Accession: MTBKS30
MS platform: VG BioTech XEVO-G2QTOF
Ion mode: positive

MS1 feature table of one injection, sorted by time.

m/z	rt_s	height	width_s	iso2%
310.201	392	1.4e2	2	-
89.506	392	1.1e2	4	-
589.202	392	2.3e2	2	-
139.986	392	1.9e2	6	-
112.520	392	1.6e2	1	-
111.517	392	1.8e2	2	-
293.205	392	1.3e2	2	-
110.019	393	3.6e2	1	-
171.992	393	2.3e2	1	-
529.200	393	1.4e2	1	-
163.039	393	2.2e2	5	-
169.977	393	1.9e2	4	-
209.152	393	1.4e2	2	-
135.119	393	1.1e2	2	-
147.932	393	1.7e2	2	-
295.222	393	1.6e2	2	-
565.206	394	2.4e2	2	-
91.505	394	1.6e2	2	-
154.988	394	1.2e2	1	-
188.957	394	1.2e2	4	-
185.149	394	1.1e2	3	-
171.136	394	2.6e2	1	-
111.522	394	2.0e2	2	-
190.959	394	1.9e2	3	-
158.004	394	1.6e2	2	-
153.128	394	2.1e2	2	-
158.001	394	1.4e2	5	-
182.963	394	1.2e2	1	-
449.100	394	1.1e2	3	-
99.082	394	1.1e2	1	-
128.948	395	1.5e2	2	-
131.531	395	1.4e2	3	-
293.211	395	1.9e2	2	-
182.985	395	1.1e2	4	-
149.931	395	1.4e2	9	-
355.100	396	1.3e2	5	-
550.150	397	3.5e2	5	-
334.087	397	2.8e2	5	-
153.125	397	2.2e2	4	-
324.099	397	2.0e2	6	-
